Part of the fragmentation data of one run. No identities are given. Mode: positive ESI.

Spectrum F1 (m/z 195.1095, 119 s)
strong (>30%): 195.113
medium (5-30%): 177.092 177.055 176.110 170.964 167.117 151.092 147.954 138.985 135.043 123.104 123.089 101.059 100.046

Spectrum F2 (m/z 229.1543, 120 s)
strong (>30%): 229.156
medium (5-30%): 211.105 116.068
weak (<5%): 212.095 211.138 210.096 196.131 186.992 182.101 163.965 136.075 133.997 127.074 85.102

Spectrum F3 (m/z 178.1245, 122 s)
strong (>30%): 119.050
medium (5-30%): 149.008 114.972 91.053

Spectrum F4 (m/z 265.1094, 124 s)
strong (>30%): 144.047 122.070
medium (5-30%): 265.109 233.098 231.174 228.124 223.150 222.079 219.092 195.061 191.123 145.053 123.070 84.044

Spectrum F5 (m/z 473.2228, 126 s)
strong (>30%): 249.083 247.129
medium (5-30%): 473.218 331.069 311.171 250.117 250.087 248.130 221.031 203.023 201.124 185.016 132.097 86.095

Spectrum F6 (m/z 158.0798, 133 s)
strong (>30%): 158.081 112.075
medium (5-30%): 140.072
weak (<5%): 84.079

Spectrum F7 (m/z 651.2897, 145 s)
strong (>30%): 244.129 204.086 186.075
medium (5-30%): 588.310 587.302 366.138 357.214 231.088 205.088 147.077 144.064 138.054 126.054 75.043

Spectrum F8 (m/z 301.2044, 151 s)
strong (>30%): 283.175
medium (5-30%): 284.178 177.111 133.085 89.059

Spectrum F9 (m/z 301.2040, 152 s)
strong (>30%): 283.174 133.085 89.059
medium (5-30%): 284.178 177.112

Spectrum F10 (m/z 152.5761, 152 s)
strong (>30%): 150.060 148.051 147.001 144.046 137.059 132.027 130.017 129.050 123.858 122.038 96.041

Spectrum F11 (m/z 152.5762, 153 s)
strong (>30%): 150.056 148.051 145.074 143.150 138.036 132.058 122.042 120.035 111.126 111.048 111.026 102.958

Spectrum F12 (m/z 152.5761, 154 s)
strong (>30%): 150.034 149.126 148.051 145.074 145.050 136.056 122.039 119.045

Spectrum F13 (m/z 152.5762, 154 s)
strong (>30%): 150.041 148.055
medium (5-30%): 150.954 135.090 131.055 127.040 122.037 111.006 95.048 86.991

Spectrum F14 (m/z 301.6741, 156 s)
strong (>30%): 211.107 141.102
medium (5-30%): 300.155 282.143 212.111 169.097 142.104 116.071
weak (<5%): 113.106 113.033 90.055 86.096

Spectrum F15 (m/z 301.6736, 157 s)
strong (>30%): 211.107 141.102
medium (5-30%): 300.155 212.111 169.096
weak (<5%): 282.145 90.054

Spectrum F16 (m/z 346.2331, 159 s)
strong (>30%): 328.204 327.201 133.085 89.059
medium (5-30%): 344.227 329.206 177.111
weak (<5%): 221.138 134.088

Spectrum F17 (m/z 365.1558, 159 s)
strong (>30%): 365.157 363.164
medium (5-30%): 305.158
weak (<5%): 347.149 346.145 306.164 251.138 233.067 177.056 175.092 86.099

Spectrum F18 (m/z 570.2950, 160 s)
strong (>30%): 551.281 533.271 323.197
medium (5-30%): 570.294 552.284 534.275 389.229 371.218 353.207 324.199 245.185 230.139 196.133 164.106

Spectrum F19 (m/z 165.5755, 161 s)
strong (>30%): 158.059 157.066 146.057 145.038 125.984 125.031 122.034 120.080 87.046

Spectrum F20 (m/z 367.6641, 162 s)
strong (>30%): 320.069 215.140 177.052 173.129
medium (5-30%): 366.139 365.176 348.155 292.106 208.102 179.086 174.134 162.091 136.075 115.087

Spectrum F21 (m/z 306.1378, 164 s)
strong (>30%): 304.146
medium (5-30%): 261.104 221.071 220.064 219.055
weak (<5%): 284.140

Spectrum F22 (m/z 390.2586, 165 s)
strong (>30%): 371.227 133.085 89.059
medium (5-30%): 388.253 372.230 221.138 177.112
weak (<5%): 373.232

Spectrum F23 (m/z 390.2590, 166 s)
strong (>30%): 371.228 133.085 89.059
medium (5-30%): 388.255 372.231 221.137 177.112
weak (<5%): 373.231

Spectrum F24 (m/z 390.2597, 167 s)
strong (>30%): 371.227 133.085 89.059
medium (5-30%): 388.255 372.231 221.138 177.111

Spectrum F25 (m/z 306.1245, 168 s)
strong (>30%): 306.124 304.145 288.114
medium (5-30%): 289.108 268.109 261.101 245.106 245.068 222.076 221.073 218.048 217.040 190.056
weak (<5%): 219.056

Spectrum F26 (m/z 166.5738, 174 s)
strong (>30%): 163.063 158.070 136.056 135.052 128.048 120.078 116.045 107.029 85.082
medium (5-30%): 161.047 155.055 149.061 148.050 134.032

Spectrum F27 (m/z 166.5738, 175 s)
strong (>30%): 163.067 161.022 158.071 155.058 149.023 148.051 147.026 136.087 136.056 128.047 125.986 121.091 116.049 84.959

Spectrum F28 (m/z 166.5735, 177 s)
strong (>30%): 163.068 135.048
medium (5-30%): 164.053 158.073 155.061 148.051 137.062 136.059 134.039 132.863 132.021 128.049 101.037 91.996

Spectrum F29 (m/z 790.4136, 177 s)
strong (>30%): 332.141 288.150
medium (5-30%): 790.414 333.144 289.154 245.108

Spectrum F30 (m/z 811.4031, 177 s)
strong (>30%): 584.828 292.099 274.092 204.087 186.077 126.053
medium (5-30%): 657.234 585.329 495.171 332.144 275.094 211.145 167.033 144.067

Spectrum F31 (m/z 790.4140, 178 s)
strong (>30%): 332.141 288.150
medium (5-30%): 790.413 333.142 245.108
weak (<5%): 289.152

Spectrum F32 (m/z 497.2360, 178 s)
strong (>30%): 497.236 495.242
medium (5-30%): 437.238
weak (<5%): 133.089

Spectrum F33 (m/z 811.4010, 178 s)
strong (>30%): 292.104 274.091 215.136 204.086
medium (5-30%): 751.437 657.238 585.340 584.837 495.182 275.094 216.140 211.146 167.034 166.049

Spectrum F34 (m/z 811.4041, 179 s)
strong (>30%): 584.829 292.103 274.091 204.087 126.053
medium (5-30%): 751.430 585.331 514.294 495.183 366.141 275.094 215.137 186.073 183.149

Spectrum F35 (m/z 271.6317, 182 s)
strong (>30%): 251.079 249.116 233.065 227.106 207.053 189.043 145.017
medium (5-30%): 218.101 205.090 196.086 183.080 163.026 161.064 139.050

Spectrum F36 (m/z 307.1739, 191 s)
strong (>30%): 307.170 207.058 177.114 166.089 144.077 133.084 89.059
medium (5-30%): 305.150 193.062 192.023 188.103 148.051 137.061 134.091

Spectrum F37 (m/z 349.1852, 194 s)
strong (>30%): 349.190 331.128 330.125 208.101 133.086 89.058
medium (5-30%): 347.164 338.701 247.053 230.113 201.121 177.110 134.090 87.043

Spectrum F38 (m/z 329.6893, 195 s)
strong (>30%): 166.090 144.076 133.085 89.059
medium (5-30%): 314.130 288.150 245.104 231.055 221.136 210.114 188.102 177.111 111.074 90.062

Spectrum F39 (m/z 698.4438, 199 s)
strong (>30%): 696.438
medium (5-30%): 698.444 680.415 679.411 177.111 133.085 89.059

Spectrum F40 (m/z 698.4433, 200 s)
strong (>30%): 696.438
medium (5-30%): 698.443 680.414 679.411 177.112 133.085 89.059

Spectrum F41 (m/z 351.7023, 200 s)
strong (>30%): 188.102 166.089 144.077 133.086 89.058
medium (5-30%): 350.128 332.104 283.171 265.169 221.141 210.119 178.113 177.111 134.089

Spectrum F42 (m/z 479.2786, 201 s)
strong (>30%): 177.111 133.086 89.059
medium (5-30%): 283.177 280.133 243.122 239.148 199.096 195.120 175.096 155.069 151.094 111.043 87.042

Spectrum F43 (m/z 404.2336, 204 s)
strong (>30%): 133.086 89.059
medium (5-30%): 305.159 241.135 219.123 197.108 177.112 166.089 155.069 144.077 122.065 111.044 99.043 87.043

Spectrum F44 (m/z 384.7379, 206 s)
strong (>30%): 177.112 133.085 89.059
medium (5-30%): 221.138 199.125 168.109 155.099 146.094 134.088 124.080 102.067 87.043 80.054

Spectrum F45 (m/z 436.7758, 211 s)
strong (>30%): 177.112 133.085 89.059
medium (5-30%): 428.264 265.164 243.151 221.138 199.125 155.098 144.077 124.080 102.067 87.042 80.054

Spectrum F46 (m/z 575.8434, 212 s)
strong (>30%): 567.832 567.329 177.111 133.085 89.059
medium (5-30%): 575.846 375.199 371.225 331.177 287.147 283.174 221.137 195.122 87.042

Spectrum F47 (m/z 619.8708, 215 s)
strong (>30%): 619.872 611.860 611.358 177.112 133.085 89.059
medium (5-30%): 612.362 540.009 437.235 287.147 283.174 239.148 195.122 87.042

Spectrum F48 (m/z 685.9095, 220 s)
strong (>30%): 685.910 677.899 677.395 177.111 133.085 89.059
medium (5-30%): 678.399 481.261 393.210 283.175 239.148 221.138 131.070 87.043

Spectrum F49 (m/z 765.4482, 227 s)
strong (>30%): 765.439 763.442 762.938 754.931 754.427 177.112 133.085 89.059
medium (5-30%): 763.945 762.409 755.433 327.201 221.138 87.043

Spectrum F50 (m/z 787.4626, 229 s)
strong (>30%): 785.453 784.952 177.112 133.085 89.059
medium (5-30%): 785.953 784.421 776.944 776.441 525.286 393.208 283.175 221.138 87.043

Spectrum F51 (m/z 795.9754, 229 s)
strong (>30%): 795.975 177.112 133.085 89.059
medium (5-30%): 788.471 787.965 787.462 525.289 481.262 463.256 265.167 239.150 221.139 87.043

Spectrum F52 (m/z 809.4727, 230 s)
strong (>30%): 807.966 807.466 806.966 798.453 177.111 133.085 89.059
medium (5-30%): 806.438 798.955 796.983 613.341 525.289 221.137 87.042

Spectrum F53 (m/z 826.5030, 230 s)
strong (>30%): 826.502 820.970 818.491 817.989 177.111 133.085 89.058
medium (5-30%): 820.469 818.992 569.311 525.285 481.260 131.069 87.043

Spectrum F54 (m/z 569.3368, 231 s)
strong (>30%): 177.112 133.085 89.059
medium (5-30%): 481.261 437.233 415.252 371.229 327.202 283.176 239.148 221.137 134.089 131.069 87.043

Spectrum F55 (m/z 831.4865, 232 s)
strong (>30%): 829.985 829.482 828.980 177.111 133.085 89.059
medium (5-30%): 828.443 827.502 821.473 820.966 820.469 569.313 327.199 87.043

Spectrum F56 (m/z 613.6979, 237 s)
strong (>30%): 177.112 133.085 89.059
medium (5-30%): 569.313 481.258 371.224 327.200 239.147 221.138 195.121 137.058 134.090 131.072 87.042

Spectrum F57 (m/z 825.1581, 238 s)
strong (>30%): 177.112 133.085 89.059
medium (5-30%): 503.307 459.279 415.253 393.210 371.227 327.200 283.175 265.164 239.149 221.138 87.042

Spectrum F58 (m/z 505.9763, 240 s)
strong (>30%): 221.137 177.112 155.099 133.085 102.067 89.058
medium (5-30%): 243.155 199.125 168.106 146.092 134.089 124.079 87.043 80.054

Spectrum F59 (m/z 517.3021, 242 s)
strong (>30%): 480.278 463.270 462.268
medium (5-30%): 498.287 481.281 464.267 338.255 337.252 319.241 227.143 209.132 208.062 126.022
weak (<5%): 199.146

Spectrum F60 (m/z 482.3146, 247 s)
strong (>30%): 446.292 428.278 410.266 335.235
medium (5-30%): 465.315 464.297 429.283 411.277 353.247 271.207 254.192 253.197 183.115 158.080

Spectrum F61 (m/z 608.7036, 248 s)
strong (>30%): 177.112 133.085 89.059
medium (5-30%): 263.138 243.151 221.142 199.124 168.106 155.098 146.094 124.080 102.067 87.042 80.054

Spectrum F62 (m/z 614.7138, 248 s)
strong (>30%): 221.135 177.111 133.085 89.060
medium (5-30%): 609.022 232.125 210.117 199.122 188.102 168.107 166.090 155.097 146.094 117.090

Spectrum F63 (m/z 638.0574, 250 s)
strong (>30%): 221.139 199.127 177.111 133.085 89.058
medium (5-30%): 412.284 265.164 243.151 219.123 190.117 155.097 117.092 102.069 87.043

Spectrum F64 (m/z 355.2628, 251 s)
strong (>30%): 355.259
medium (5-30%): 353.248 353.156 277.229 199.149 185.133 177.126 159.118 147.116 145.098 131.084 119.087 114.064 95.083

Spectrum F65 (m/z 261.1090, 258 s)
strong (>30%): 261.112
medium (5-30%): 241.119 232.121 226.099 223.056 215.221 214.091 207.204 180.075 173.030 153.126 132.104 123.116 90.034

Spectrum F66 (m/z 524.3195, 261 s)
strong (>30%): 522.288 488.300 486.259 471.298 470.292 337.255 148.004 134.044 133.084
medium (5-30%): 319.242 255.171 227.140 102.064 89.059

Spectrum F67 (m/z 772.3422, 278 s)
strong (>30%): 385.090
medium (5-30%): 768.992 756.309 755.318 719.446 680.474 455.268 429.120 386.097 295.182 193.049 133.084 125.061 89.062

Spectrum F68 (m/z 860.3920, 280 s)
strong (>30%): 860.395 429.116 385.093
medium (5-30%): 844.368 843.359 473.143 459.250 359.073 353.242 193.052 181.101 133.083 119.048 89.060

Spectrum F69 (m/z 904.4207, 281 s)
strong (>30%): 904.415 429.119 385.091
medium (5-30%): 778.923 561.268 432.238 430.119 387.095 386.089 237.076 219.117 161.133 157.097 109.100

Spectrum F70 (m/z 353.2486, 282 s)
strong (>30%): 337.262 297.182 293.184 211.147 210.141 199.152 198.138 197.132 161.134 159.122 157.098 151.106 133.099 119.085

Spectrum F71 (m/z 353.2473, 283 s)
strong (>30%): 337.194 335.677 293.173 271.167 245.160 225.106 197.802 185.131 157.102 149.132 122.099 121.100 113.098 85.027

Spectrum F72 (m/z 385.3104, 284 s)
strong (>30%): 385.312
medium (5-30%): 383.290 341.123 304.141 253.194 241.195 239.182 215.179 187.148 149.134 145.100 133.103 111.080 107.085

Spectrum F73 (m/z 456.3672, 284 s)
strong (>30%): 403.325 386.312 385.313
medium (5-30%): 456.365 454.309 454.229 447.776 386.743 371.251 226.160 213.163 159.111 133.090 131.052

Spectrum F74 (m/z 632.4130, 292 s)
strong (>30%): 632.414 465.254 447.244 356.266 355.264
medium (5-30%): 623.911 623.414 614.392 466.252 429.232 411.218 393.210 374.280 373.275

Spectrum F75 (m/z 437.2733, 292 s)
strong (>30%): 409.183 355.262
medium (5-30%): 428.197 427.193 426.195 407.168 401.247 400.276 390.166 382.278 356.267 199.149 173.129 161.131

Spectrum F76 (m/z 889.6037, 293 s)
strong (>30%): 889.599 445.294 427.283 373.275 355.264
medium (5-30%): 871.584 484.367 446.296 432.284 431.277 428.286 413.308 374.276 356.267

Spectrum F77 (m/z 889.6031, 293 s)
strong (>30%): 484.363 482.349 446.298 445.295 431.278 428.286 427.282 413.304 373.275 355.264
medium (5-30%): 889.609 871.584 411.293 383.292

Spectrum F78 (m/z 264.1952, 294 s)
strong (>30%): 264.197 242.136 233.128 224.128 215.122 121.065
medium (5-30%): 260.154 203.098 197.105 184.094 152.065 142.054 138.093 81.074

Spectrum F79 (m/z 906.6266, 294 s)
strong (>30%): 498.346 445.294 427.280
medium (5-30%): 904.521 691.455 503.292 499.350 459.299 446.300 428.281 383.294 355.264 175.111 131.086

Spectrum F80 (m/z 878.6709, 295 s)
strong (>30%): 471.387 470.382 417.336 400.333 399.325
medium (5-30%): 862.648 861.650 475.344 472.304 453.358 435.345 418.339 381.317 355.264

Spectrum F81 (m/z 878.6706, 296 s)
strong (>30%): 475.339 470.383 417.336 399.325
medium (5-30%): 862.647 861.642 476.345 471.388 435.343 418.341 400.327 381.313 373.276 355.263

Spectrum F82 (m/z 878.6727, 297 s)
strong (>30%): 475.340 470.383 417.336 399.324 381.315
medium (5-30%): 878.680 862.641 861.649 471.386 418.336 400.331 382.318 373.272 355.263

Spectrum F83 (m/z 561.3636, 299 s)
strong (>30%): 561.364
medium (5-30%): 559.317 527.152 487.241 444.164 385.347 301.219 241.207 225.123 215.174 163.145 141.019 133.098 121.103

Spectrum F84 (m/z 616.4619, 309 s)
strong (>30%): 599.436 558.025 540.008 475.994 383.329 289.941 287.951 274.937 245.933 243.944 233.173 175.135 133.082 117.088

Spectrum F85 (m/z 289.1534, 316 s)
strong (>30%): 289.152 242.251
medium (5-30%): 273.992 273.185 271.209 227.192 210.217 162.131 122.080 118.085 97.098 95.086 88.077
weak (<5%): 151.147

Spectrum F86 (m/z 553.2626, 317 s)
strong (>30%): 553.256 173.130
medium (5-30%): 551.255 495.207 493.245 473.242 435.228 433.210 373.202 289.155 233.156 231.174 131.085 119.084

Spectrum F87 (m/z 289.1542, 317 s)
strong (>30%): 289.154 242.249
medium (5-30%): 253.255 249.210 243.251 230.211 230.069 226.877 218.068 120.966 118.082 88.073
weak (<5%): 147.117 95.084

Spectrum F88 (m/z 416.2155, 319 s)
strong (>30%): 119.085
medium (5-30%): 135.080 120.088

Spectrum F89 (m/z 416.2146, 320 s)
strong (>30%): 119.085
medium (5-30%): 135.080 120.088

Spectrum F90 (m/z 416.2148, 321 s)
strong (>30%): 119.085
medium (5-30%): 135.080 120.088
weak (<5%): 136.085 129.053

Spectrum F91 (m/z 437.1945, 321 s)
strong (>30%): 437.197
medium (5-30%): 435.245 421.236 412.115 391.170 375.189 370.124 338.207 199.132 162.099 137.130 109.105 91.067 89.063

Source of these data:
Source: Homo sapiens
MS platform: maXis
Study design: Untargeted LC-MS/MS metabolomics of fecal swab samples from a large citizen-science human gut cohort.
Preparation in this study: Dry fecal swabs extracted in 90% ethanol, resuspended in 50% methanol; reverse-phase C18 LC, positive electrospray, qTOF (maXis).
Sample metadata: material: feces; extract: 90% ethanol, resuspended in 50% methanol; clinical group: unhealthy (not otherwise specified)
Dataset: AmericanGut3K dataset
